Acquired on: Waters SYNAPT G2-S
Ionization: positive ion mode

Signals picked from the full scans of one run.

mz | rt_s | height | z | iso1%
175.111 | 407 | 8.8e2 | - | -
229.158 | 407 | 6.0e2 | - | -
193.121 | 407 | 5.1e2 | - | -
317.210 | 407 | 4.7e2 | - | -
275.200 | 407 | 4.5e2 | - | -
143.086 | 407 | 3.7e2 | - | -
321.167 | 412 | 1.1e3 | - | -
393.222 | 412 | 9.5e2 | - | -
293.172 | 412 | 9.3e2 | - | -
281.173 | 412 | 9.1e2 | - | -
118.066 | 412 | 8.2e2 | - | -
347.183 | 412 | 8.1e2 | - | -
235.131 | 412 | 7.5e2 | - | -
273.185 | 412 | 6.1e2 | - | -
477.203 | 412 | 5.9e2 | - | -
523.247 | 412 | 5.0e2 | - | -
379.210 | 412 | 4.9e2 | - | -
191.143 | 412 | 3.7e2 | - | -
305.173 | 416 | 8.2e2 | - | -
299.161 | 416 | 6.9e2 | - | -
261.146 | 416 | 6.6e2 | - | -
181.072 | 416 | 5.8e2 | - | -
301.073 | 416 | 4.8e2 | - | -
195.088 | 416 | 4.7e2 | - | -
152.061 | 416 | 4.0e2 | - | -
457.175 | 420 | 1.1e3 | - | -
223.133 | 420 | 1.0e3 | - | -
187.148 | 420 | 1.0e3 | - | -
386.198 | 420 | 9.3e2 | - | -
201.163 | 420 | 8.4e2 | - | -
128.062 | 420 | 7.3e2 | - | -
221.190 | 420 | 7.0e2 | - | -
364.247 | 420 | 6.8e2 | - | -
185.132 | 420 | 6.4e2 | - | -
217.121 | 420 | 4.6e2 | - | -
159.957 | 420 | 4.6e2 | - | -
163.112 | 420 | 3.7e2 | - | -
251.163 | 424 | 1.0e3 | - | -
165.070 | 424 | 9.8e2 | - | -
415.321 | 424 | 8.9e2 | - | -
171.118 | 424 | 8.4e2 | - | -
141.069 | 424 | 7.2e2 | - | -
467.222 | 424 | 5.3e2 | - | -
197.131 | 424 | 3.9e2 | - | -
140.068 | 424 | 3.8e2 | - | -
207.137 | 424 | 3.8e2 | - | -
177.127 | 427 | 9.3e2 | - | -
308.206 | 427 | 6.0e2 | - | -
331.189 | 427 | 5.4e2 | - | -
303.230 | 427 | 3.6e2 | - | -
101.964 | 427 | 3.0e2 | - | -
351.212 | 427 | 2.7e2 | - | -
535.247 | 432 | 6.3e2 | - | -
337.234 | 432 | 6.2e2 | - | -
469.239 | 432 | 5.9e2 | - | -
142.966 | 432 | 3.5e2 | - | -
143.959 | 436 | 5.3e2 | - | -
287.200 | 436 | 2.5e2 | - | -
349.035 | 440 | 6.3e2 | - | -
383.330 | 440 | 5.2e2 | - | -
130.050 | 440 | 2.9e2 | - | -
371.165 | 440 | 2.8e2 | - | -
165.091 | 444 | 8.1e2 | - | -
289.176 | 444 | 6.0e2 | - | -
101.958 | 444 | 3.3e2 | - | -
314.232 | 444 | 3.2e2 | - | -
507.254 | 449 | 4.4e2 | - | -
419.203 | 449 | 4.3e2 | - | -
261.131 | 449 | 3.7e2 | - | -
166.084 | 449 | 3.1e2 | - | -
145.104 | 449 | 2.9e2 | - | -
263.237 | 449 | 1.9e2 | - | -
405.221 | 452 | 6.1e2 | - | -
132.056 | 452 | 2.4e2 | - | -
246.081 | 452 | 2.4e2 | - | -
141.066 | 452 | 1.9e2 | - | -
108.962 | 452 | 1.5e2 | - | -
194.117 | 455 | 7.2e2 | - | -
183.113 | 455 | 2.1e2 | - | -
209.116 | 460 | 8.4e2 | - | -
125.071 | 460 | 3.0e2 | - | -
104.954 | 460 | 2.9e2 | - | -
119.958 | 460 | 2.1e2 | - | -
277.182 | 460 | 1.6e2 | - | -
350.253 | 464 | 1.1e3 | - | -
413.265 | 464 | 5.1e2 | - | -
100.014 | 464 | 2.7e2 | - | -
245.099 | 464 | 2.4e2 | - | -
193.132 | 464 | 2.3e2 | - | -
405.171 | 464 | 2.1e2 | - | -
329.229 | 468 | 8.4e2 | - | -
443.203 | 468 | 5.3e2 | - | -
165.991 | 468 | 5.1e2 | - | -
293.172 | 468 | 2.8e2 | - | -
337.199 | 468 | 2.2e2 | - | -
118.966 | 468 | 1.7e2 | - | -
282.278 | 472 | 1.0e3 | - | -
371.161 | 472 | 6.4e2 | - | -
149.023 | 472 | 4.2e2 | - | -
114.980 | 472 | 2.8e2 | - | -
268.263 | 476 | 7.7e2 | - | -
112.967 | 476 | 4.9e2 | - | -
143.981 | 476 | 4.6e2 | - | -
243.883 | 476 | 2.5e2 | - | -
137.964 | 476 | 2.4e2 | - | -
243.120 | 476 | 2.0e2 | - | -
159.019 | 476 | 1.9e2 | - | -
337.236 | 480 | 1.1e3 | - | -
345.202 | 480 | 2.3e2 | - | -
123.056 | 480 | 2.1e2 | - | -
239.090 | 480 | 2.0e2 | - | -
110.061 | 480 | 1.7e2 | - | -
227.125 | 480 | 1.5e2 | - | -
133.064 | 483 | 9.7e2 | - | -
307.188 | 483 | 8.7e2 | - | -
207.112 | 483 | 2.9e2 | - | -
138.979 | 483 | 2.2e2 | - | -
118.974 | 483 | 2.0e2 | - | -
217.886 | 483 | 1.8e2 | - | -
375.212 | 488 | 1.0e3 | - | -
116.973 | 488 | 4.0e2 | - | -
181.108 | 488 | 2.1e2 | - | -
237.109 | 488 | 1.6e2 | - | -
100.510 | 491 | 8.2e2 | - | -
102.955 | 491 | 4.8e2 | - | -
101.509 | 491 | 2.9e2 | - | -
220.111 | 491 | 2.5e2 | - | -
133.931 | 491 | 2.0e2 | - | -
172.154 | 491 | 1.9e2 | - | -
108.068 | 491 | 1.4e2 | - | -
311.126 | 491 | 1.2e2 | - | -
216.921 | 491 | 1.2e2 | - | -
286.311 | 496 | 9.2e2 | - | -
249.181 | 496 | 6.1e2 | - | -
142.986 | 496 | 3.0e2 | - | -
140.989 | 496 | 2.6e2 | - | -
279.155 | 496 | 1.7e2 | - | -
315.180 | 496 | 1.6e2 | - | -
110.071 | 496 | 1.5e2 | - | -
299.182 | 496 | 1.4e2 | - | -
117.960 | 500 | 9.6e2 | - | -
226.153 | 500 | 7.6e2 | - | -
436.343 | 500 | 5.8e2 | - | -
133.975 | 500 | 4.1e2 | - | -
174.090 | 500 | 3.7e2 | - | -
261.127 | 500 | 2.9e2 | - | -
142.991 | 500 | 2.0e2 | - | -
152.071 | 500 | 1.9e2 | - | -
305.153 | 500 | 1.5e2 | - | -
275.161 | 500 | 1.2e2 | - | -
257.137 | 504 | 3.0e2 | - | -
229.084 | 504 | 2.0e2 | - | -
236.169 | 508 | 4.6e2 | - | -
165.992 | 508 | 4.4e2 | - | -
248.134 | 508 | 2.3e2 | - | -
242.847 | 508 | 2.1e2 | - | -
187.126 | 511 | 6.3e2 | - | -
101.010 | 511 | 2.6e2 | - | -
215.889 | 511 | 2.4e2 | - | -
158.963 | 511 | 1.7e2 | - | -
313.079 | 516 | 6.9e2 | - | -
105.034 | 516 | 4.4e2 | - | -
149.082 | 516 | 1.5e2 | - | -
313.234 | 519 | 1.1e3 | - | -
269.207 | 519 | 7.4e2 | - | -
385.177 | 519 | 7.3e2 | 1 | 14
126.960 | 519 | 6.1e2 | - | -
140.997 | 519 | 3.5e2 | - | -
145.954 | 519 | 2.6e2 | - | -
247.164 | 519 | 2.1e2 | - | -
108.068 | 519 | 1.6e2 | - | -
167.986 | 524 | 2.5e2 | - | -
300.163 | 524 | 1.9e2 | - | -
101.965 | 524 | 1.6e2 | - | -
193.131 | 524 | 1.5e2 | - | -
149.023 | 527 | 5.3e2 | - | -
277.213 | 527 | 3.2e2 | - | -
174.127 | 527 | 3.1e2 | - | -
218.106 | 527 | 1.7e2 | - | -
252.875 | 527 | 1.5e2 | - | -
183.112 | 527 | 1.4e2 | - | -
137.106 | 527 | 1.3e2 | - | -
529.313 | 532 | 7.5e2 | - | -
243.121 | 532 | 1.4e2 | - | -
319.224 | 535 | 2.3e2 | - | -
138.103 | 535 | 2.2e2 | - | -
815.499 | 539 | 6.6e2 | - | -
327.249 | 539 | 6.1e2 | - | -
351.101 | 539 | 4.5e2 | - | -
283.225 | 539 | 4.0e2 | - | -
227.127 | 539 | 2.9e2 | - | -
156.042 | 539 | 2.1e2 | - | -
177.093 | 539 | 1.3e2 | - | -
251.237 | 544 | 3.7e2 | - | -
265.251 | 544 | 2.8e2 | - | -
284.813 | 544 | 2.6e2 | - | -
109.076 | 544 | 2.5e2 | - | -
345.235 | 544 | 1.8e2 | - | -
218.110 | 544 | 1.3e2 | - | -
171.149 | 547 | 9.2e2 | - | -
145.104 | 547 | 1.9e2 | - | -
443.327 | 552 | 2.9e2 | - | -
152.022 | 552 | 2.4e2 | - | -
166.098 | 552 | 2.1e2 | - | -
285.200 | 552 | 1.9e2 | - | -
305.245 | 555 | 4.1e2 | - | -
121.040 | 555 | 2.3e2 | - | -
144.080 | 555 | 2.0e2 | - | -
164.081 | 555 | 1.8e2 | - | -
187.095 | 555 | 1.6e2 | - | -
357.240 | 560 | 6.7e2 | - | -
123.091 | 560 | 4.0e2 | - | -
125.107 | 560 | 3.5e2 | - | -
279.097 | 560 | 3.5e2 | - | -
247.118 | 560 | 2.0e2 | - | -
150.103 | 560 | 1.7e2 | - | -
201.073 | 563 | 3.0e2 | - | -
158.096 | 563 | 2.6e2 | - | -
313.234 | 563 | 2.2e2 | - | -
277.141 | 563 | 2.0e2 | - | -
350.253 | 563 | 1.7e2 | - | -
501.374 | 563 | 1.1e2 | - | -
399.307 | 567 | 6.3e2 | - | -
349.039 | 567 | 4.1e2 | - | -
251.160 | 567 | 2.4e2 | - | -
271.151 | 567 | 2.2e2 | - | -
300.166 | 567 | 2.1e2 | - | -
130.066 | 567 | 2.0e2 | - | -
237.109 | 567 | 1.9e2 | - | -
313.161 | 567 | 1.5e2 | - | -
253.142 | 567 | 1.2e2 | - | -
327.228 | 571 | 4.6e2 | - | -
166.084 | 571 | 4.1e2 | - | -
171.100 | 571 | 3.4e2 | - | -
284.812 | 571 | 2.7e2 | - | -
153.070 | 571 | 2.0e2 | - | -
136.048 | 571 | 1.8e2 | - | -
215.089 | 571 | 1.4e2 | - | -
215.125 | 575 | 8.9e2 | - | -
317.120 | 575 | 5.7e2 | - | -
361.145 | 575 | 3.2e2 | - | -
329.228 | 575 | 2.4e2 | - | -
159.019 | 575 | 1.8e2 | - | -
133.078 | 575 | 1.5e2 | - | -
282.218 | 575 | 1.4e2 | - | -
132.077 | 575 | 1.3e2 | - | -
360.243 | 580 | 3.6e2 | - | -
230.248 | 580 | 3.1e2 | - | -
229.085 | 580 | 2.7e2 | - | -
148.087 | 580 | 2.7e2 | - | -
362.762 | 580 | 1.9e2 | - | -
258.820 | 580 | 1.5e2 | - | -
313.085 | 583 | 4.0e2 | - | -
239.088 | 583 | 1.7e2 | - | -
185.117 | 583 | 1.7e2 | - | -
336.839 | 583 | 1.2e2 | - | -
369.295 | 588 | 1.0e3 | - | -
136.022 | 588 | 2.9e2 | - | -
383.274 | 588 | 2.8e2 | - | -
331.213 | 588 | 1.8e2 | - | -
213.146 | 588 | 1.7e2 | - | -
284.822 | 588 | 1.4e2 | - | -
178.123 | 588 | 1.2e2 | - | -
181.071 | 588 | 1.2e2 | - | -
369.298 | 591 | 1.0e3 | - | -
184.889 | 591 | 9.5e2 | - | -
200.863 | 591 | 6.0e2 | - | -
293.173 | 591 | 2.0e2 | - | -
320.864 | 591 | 2.0e2 | - | -
175.132 | 591 | 1.7e2 | - | -
174.103 | 591 | 1.4e2 | - | -
457.349 | 594 | 6.3e2 | - | -
365.139 | 594 | 4.6e2 | - | -
413.322 | 594 | 4.0e2 | - | -
227.125 | 594 | 3.5e2 | - | -
236.169 | 594 | 3.3e2 | - | -
243.120 | 594 | 3.2e2 | - | -
246.081 | 594 | 2.3e2 | - | -
268.850 | 594 | 2.2e2 | - | -
343.174 | 594 | 1.5e2 | - | -
304.299 | 594 | 1.2e2 | - | -
219.137 | 599 | 3.8e2 | - | -
235.131 | 599 | 3.5e2 | - | -
216.837 | 599 | 3.3e2 | - | -
238.224 | 599 | 2.9e2 | - | -
152.023 | 599 | 2.2e2 | - | -
301.136 | 599 | 2.1e2 | - | -
242.846 | 599 | 2.0e2 | - | -
143.041 | 599 | 2.0e2 | - | -
283.222 | 599 | 1.7e2 | - | -
224.028 | 599 | 1.6e2 | - | -
352.895 | 599 | 1.3e2 | - | -
368.779 | 599 | 1.1e2 | - | -
343.131 | 602 | 3.4e2 | - | -
261.110 | 602 | 3.1e2 | - | -
332.330 | 602 | 2.4e2 | - | -
129.014 | 602 | 1.3e2 | - | -
337.103 | 607 | 3.2e2 | - | -
162.101 | 607 | 2.4e2 | - | -
268.263 | 607 | 2.3e2 | - | -
216.128 | 607 | 1.8e2 | - | -
299.163 | 610 | 4.7e2 | - | -
111.092 | 610 | 3.3e2 | - | -
252.876 | 610 | 2.8e2 | - | -
145.105 | 610 | 1.4e2 | - | -
304.297 | 610 | 1.3e2 | - | -
745.592 | 610 | 1.2e2 | - | -
311.125 | 615 | 8.1e2 | - | -
166.096 | 615 | 2.2e2 | - | -
255.119 | 615 | 2.1e2 | - | -
210.193 | 615 | 2.0e2 | - | -
182.058 | 615 | 1.9e2 | - | -
431.194 | 615 | 1.2e2 | - | -
313.079 | 618 | 7.0e2 | - | -
301.075 | 618 | 4.5e2 | - | -
177.091 | 618 | 1.8e2 | - | -
326.378 | 618 | 1.6e2 | - | -
307.046 | 618 | 1.5e2 | - | -
177.113 | 618 | 1.2e2 | - | -
251.236 | 621 | 4.4e2 | - | -
231.146 | 621 | 4.0e2 | - | -
301.161 | 621 | 2.4e2 | - | -
291.155 | 621 | 2.2e2 | - | -
152.119 | 621 | 2.2e2 | - | -
261.106 | 621 | 2.0e2 | - | -
176.119 | 621 | 1.7e2 | - | -
103.076 | 621 | 1.5e2 | - | -
114.092 | 621 | 1.3e2 | - | -
229.067 | 621 | 1.0e2 | - | -
179.063 | 626 | 5.6e2 | - | -
315.134 | 626 | 2.3e2 | - | -
215.089 | 630 | 2.6e2 | - | -
268.848 | 630 | 2.4e2 | - | -
227.153 | 630 | 2.1e2 | - | -
244.926 | 630 | 1.9e2 | - | -
381.107 | 630 | 1.8e2 | - | -
175.018 | 630 | 1.2e2 | - | -
136.048 | 630 | 1.2e2 | - | -
123.081 | 630 | 1.0e2 | - | -
146.980 | 634 | 4.3e2 | - | -
405.173 | 634 | 2.1e2 | - | -
224.031 | 634 | 2.1e2 | - | -
118.065 | 634 | 2.0e2 | - | -
141.091 | 634 | 1.9e2 | - | -
249.220 | 634 | 1.5e2 | - | -
139.098 | 634 | 1.4e2 | - | -
393.296 | 638 | 8.2e2 | - | -
273.166 | 638 | 6.5e2 | - | -
174.127 | 638 | 3.0e2 | - | -
299.181 | 638 | 2.6e2 | - | -
257.100 | 638 | 1.5e2 | - | -
213.146 | 638 | 1.4e2 | - | -
185.115 | 638 | 9.9e1 | - | -
132.062 | 642 | 6.0e2 | - | -
231.144 | 642 | 3.8e2 | - | -
216.922 | 642 | 2.6e2 | - | -
582.861 | 642 | 2.5e2 | - | -
111.081 | 642 | 1.9e2 | - | -
136.112 | 642 | 1.9e2 | - | -
285.076 | 642 | 1.7e2 | - | -
718.837 | 642 | 1.4e2 | - | -
241.235 | 642 | 1.3e2 | - | -
248.130 | 642 | 1.2e2 | - | -
136.087 | 642 | 1.1e2 | - | -
261.109 | 646 | 2.9e2 | - | -
138.103 | 646 | 2.7e2 | - | -
265.253 | 646 | 2.4e2 | - | -
610.183 | 646 | 2.0e2 | - | -
153.090 | 646 | 1.6e2 | - | -
650.848 | 646 | 1.5e2 | - | -
237.184 | 649 | 3.6e2 | - | -
282.222 | 649 | 2.8e2 | - | -
159.018 | 649 | 2.2e2 | - | -
498.896 | 649 | 1.5e2 | - | -
338.341 | 653 | 5.0e2 | - | -
189.113 | 653 | 1.8e2 | - | -
269.099 | 653 | 1.4e2 | - | -
144.104 | 656 | 3.7e2 | - | -
163.098 | 656 | 2.1e2 | - | -
314.076 | 656 | 2.0e2 | - | -
287.148 | 656 | 1.2e2 | - | -
230.247 | 661 | 3.6e2 | - | -
225.043 | 661 | 2.5e2 | - | -
237.110 | 661 | 2.3e2 | - | -
156.077 | 664 | 1.1e3 | - | -
308.155 | 664 | 2.7e2 | - | -
290.074 | 664 | 1.4e2 | - | -
300.164 | 664 | 8.4e1 | - | -
457.269 | 668 | 8.8e2 | 1 | 42
441.295 | 668 | 7.1e2 | - | -
105.954 | 668 | 4.7e2 | - | -
282.275 | 668 | 4.4e2 | - | -
221.115 | 668 | 4.2e2 | - | -
514.872 | 668 | 2.0e2 | - | -
144.081 | 668 | 1.9e2 | - | -
350.036 | 668 | 1.2e2 | - | -
184.111 | 672 | 1.7e2 | - | -
150.128 | 672 | 1.6e2 | - | -
224.026 | 672 | 1.6e2 | - | -
293.174 | 672 | 1.4e2 | - | -
